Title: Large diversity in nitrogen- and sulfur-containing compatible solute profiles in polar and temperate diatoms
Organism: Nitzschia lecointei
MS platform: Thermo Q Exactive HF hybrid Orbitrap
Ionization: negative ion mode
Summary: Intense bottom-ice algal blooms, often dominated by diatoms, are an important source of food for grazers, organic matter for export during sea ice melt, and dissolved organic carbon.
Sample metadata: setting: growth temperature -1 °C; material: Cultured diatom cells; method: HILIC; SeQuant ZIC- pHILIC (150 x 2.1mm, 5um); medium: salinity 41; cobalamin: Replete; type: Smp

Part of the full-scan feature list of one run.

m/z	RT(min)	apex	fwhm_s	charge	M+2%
60.983	11.57	1.2e6	25	-	-
256.096	11.58	4.5e6	11	1	-
197.022	11.58	4.1e6	12	1	-
65.013	11.58	7.3e5	6	-	-
60.982	11.63	8.3e5	4	-	-
403.149	11.67	1.2e6	11	1	-
317.055	11.69	8.2e6	11	1	5
61.000	11.69	1.4e6	7	-	-
146.045	11.70	5.5e7	13	1	1
128.034	11.70	8.2e6	13	1	-
102.055	11.70	7.8e6	13	1	-
106.040	11.72	6.7e6	4	-	-
488.163	11.76	1.0e6	12	1	-
107.035	11.79	3.0e6	10	-	-
109.040	11.79	1.7e6	14	-	-
329.031	11.79	9.6e5	12	-	-
65.013	11.79	7.3e5	4	-	-
214.048	11.85	3.9e6	12	1	-
106.040	11.90	9.2e6	10	-	-
132.056	11.90	1.6e6	11	-	-
91.029	11.90	1.4e6	11	-	-
145.051	11.90	1.4e6	4	-	-
120.056	11.90	8.2e5	10	-	-
131.035	11.90	8.1e5	5	-	-
118.040	11.90	7.3e5	5	-	-
242.080	11.91	7.3e6	12	1	-
60.983	11.91	9.8e5	11	-	-
132.029	11.93	2.0e7	14	1	-
88.039	11.94	2.2e6	14	1	-
61.001	12.00	9.7e5	6	-	-
60.983	12.03	1.2e6	13	-	-
147.029	12.03	1.0e6	16	-	-
167.997	12.06	1.3e6	11	-	-
121.043	12.08	7.7e6	11	1	1
145.013	12.08	5.2e6	11	1	-
117.018	12.08	2.8e6	10	1	-
101.023	12.08	1.8e6	10	1	-
171.015	12.09	1.6e6	11	-	-
61.987	12.13	2.6e6	8	-	-
90.970	12.16	8.8e5	4	-	-
60.983	12.19	1.3e6	9	-	-
175.061	12.22	8.9e5	13	1	-
193.071	12.24	7.8e6	13	1	-
212.075	12.29	4.4e7	706	1	1
60.983	12.37	1.2e6	10	-	-
61.987	12.38	3.0e6	15	-	-
323.029	12.38	8.9e5	14	-	-
61.001	12.40	1.2e6	10	-	-
165.019	12.45	1.7e6	13	1	-
61.003	12.45	7.8e5	6	-	-
107.035	12.51	1.7e6	9	-	-
145.051	12.54	7.2e5	8	-	-
60.983	12.56	1.3e6	11	-	-
60.983	12.59	1.0e6	16	-	-
61.001	12.62	1.2e6	7	-	-
133.013	12.65	3.5e6	13	1	-
107.035	12.65	1.9e6	5	-	-
90.970	12.65	1.1e6	81	-	-
60.983	12.65	7.6e5	6	-	-
61.001	12.67	1.3e6	44	-	-
106.040	12.75	8.4e6	6	1	-
83.024	12.75	2.3e6	7	-	-
109.040	12.75	2.1e6	5	-	-
132.056	12.75	1.6e6	13	-	-
65.013	12.75	1.3e6	7	-	-
145.051	12.75	8.8e5	12	-	-
68.013	12.75	8.3e5	5	-	-
92.024	12.75	8.2e5	7	-	-
148.051	12.75	7.4e5	8	-	-
74.993	12.83	1.1e6	184	-	-
333.060	12.83	9.4e5	9	-	-
60.983	12.89	1.3e6	12	-	-
451.123	12.91	1.1e6	4	-	-
60.967	12.92	8.1e5	5	-	-
415.146	12.94	1.4e7	12	1	-
106.040	12.97	5.7e6	15	-	-
478.142	12.98	1.3e6	15	1	-
65.013	12.98	1.2e6	4	-	-
171.991	13.10	1.2e6	10	-	-
96.959	13.13	1.4e6	18	-	-
60.983	13.16	9.9e5	9	-	-
61.987	13.21	1.8e6	5	-	-
273.157	13.22	1.1e6	12	-	-
302.147	13.22	8.4e5	12	-	-
301.163	13.24	5.3e7	13	1	1
603.334	13.24	1.2e6	9	1	-
60.983	13.31	1.2e6	13	-	-
259.141	13.31	9.8e5	10	1	-
95.983	13.39	1.4e6	3	-	-
399.131	13.39	1.2e6	12	1	-
65.013	13.39	9.6e5	6	-	-
106.040	13.40	6.9e6	14	-	-
107.035	13.40	2.0e6	21	1	-
109.040	13.40	1.9e6	11	-	-
83.024	13.40	1.7e6	10	-	-
132.056	13.40	1.2e6	16	-	-
91.029	13.40	1.1e6	10	-	-
145.051	13.40	9.6e5	10	-	-
68.013	13.40	8.0e5	8	-	-
61.001	13.41	1.2e6	23	-	-
60.983	13.41	1.0e6	5	-	-
94.980	13.44	2.4e6	57	-	-
140.976	13.49	1.1e7	8	-	-
95.983	13.49	6.5e6	8	-	-
118.941	13.55	1.3e6	8	-	-
60.983	13.60	1.4e6	27	-	-
174.937	13.61	9.0e5	25	-	-
216.909	13.63	3.7e6	20	-	-
96.909	13.63	2.0e6	5	-	-
97.206	13.63	1.6e6	14	-	-
96.713	13.63	1.5e6	10	-	-
97.010	13.63	1.0e6	5	-	-
81.952	13.63	7.6e5	13	-	-
176.916	13.64	2.9e6	15	-	-
176.997	13.64	1.8e6	5	-	-
83.024	13.64	1.8e6	8	-	-
227.445	13.64	7.2e5	11	-	-
96.959	13.66	1.7e9	16	1	4
194.927	13.66	2.6e8	16	1	9
97.958	13.66	1.3e7	16	-	-
79.956	13.66	8.6e6	16	-	-
314.865	13.66	6.1e6	14	1	21
195.927	13.66	4.1e6	15	-	-
330.842	13.66	2.2e6	16	-	-
96.977	13.70	2.1e6	15	-	-
292.895	13.70	1.3e6	12	-	-
96.870	13.70	7.9e5	16	-	-
128.034	13.73	1.3e6	24	-	-
97.008	13.73	1.0e6	15	-	-
60.967	13.75	1.0e6	9	-	-
216.897	13.77	1.2e6	24	-	-
60.008	13.78	1.6e6	253	-	-
60.992	13.80	6.8e8	706	-	-
106.040	13.83	8.9e6	4	-	-
107.035	13.83	4.0e6	4	-	-
109.040	13.83	2.5e6	4	-	-
83.024	13.83	2.3e6	4	-	-
91.029	13.83	1.5e6	4	-	-
145.051	13.83	1.4e6	4	-	-
68.013	13.83	9.0e5	3	-	-
65.013	13.83	8.6e5	6	-	-
92.024	13.83	7.2e5	4	-	-
61.000	13.86	1.3e6	22	-	-
62.996	13.88	7.5e6	706	-	-
152.917	13.88	7.2e5	11	-	-
136.939	13.89	1.7e6	30	1	-
60.983	13.91	1.3e6	7	-	-
61.017	13.91	7.9e5	16	-	-
61.995	13.92	1.0e7	706	-	-
88.987	13.97	3.2e6	19	-	-
109.040	13.97	2.2e6	10	-	-
83.024	13.97	2.1e6	4	-	-
91.029	13.97	1.3e6	7	-	-
145.051	13.97	1.2e6	5	-	-
92.024	13.97	9.3e5	6	-	-
65.013	13.97	9.2e5	5	-	-
148.051	13.97	8.6e5	5	-	-
82.029	13.97	8.5e5	4	-	-
61.001	14.02	1.4e6	43	-	-
60.984	14.05	1.1e6	12	-	-
191.019	14.10	9.4e6	12	1	1
194.927	14.11	1.6e7	4	-	-
196.923	14.11	1.3e6	4	-	-
111.008	14.11	8.3e5	14	-	-
61.001	14.18	1.2e6	3	-	-
105.045	14.18	8.0e5	5	-	-
132.056	14.19	1.3e6	12	1	-
131.035	14.19	7.1e5	5	-	-
61.987	14.29	2.0e6	35	-	-
106.040	14.32	7.3e6	14	-	-
107.035	14.32	2.6e6	9	1	-
60.983	14.32	1.2e6	12	-	-
91.029	14.32	1.2e6	11	-	-
145.051	14.32	1.1e6	6	-	-
148.051	14.32	7.1e5	9	-	-
83.024	14.34	1.6e6	11	-	-
92.024	14.34	8.0e5	6	-	-
194.927	14.35	3.1e6	4	-	-
65.013	14.35	1.3e6	5	-	-
94.980	14.38	2.1e6	13	-	-
61.987	14.40	2.1e6	9	-	-
106.040	14.51	5.1e6	7	-	-
94.980	14.53	2.1e6	15	-	-
61.001	14.53	1.0e6	9	-	-
61.987	14.54	2.1e6	19	-	-
60.983	14.61	1.2e6	6	-	-
60.983	14.70	1.3e6	8	-	-
60.983	14.78	1.4e6	7	-	-
106.040	14.81	5.5e6	19	-	-
61.000	14.81	1.3e6	47	-	-
116.928	14.92	9.6e5	62	-	-
109.040	14.95	1.4e6	24	-	-
60.983	15.06	1.3e6	10	-	-
60.983	15.13	1.0e6	7	-	-
106.040	15.14	6.1e6	17	-	-
214.071	15.33	2.0e6	705	-	-
61.987	15.35	2.4e6	29	-	-
90.009	15.39	8.5e5	6	-	-
65.013	15.49	1.9e6	4	-	-
60.983	15.50	1.3e6	13	-	-
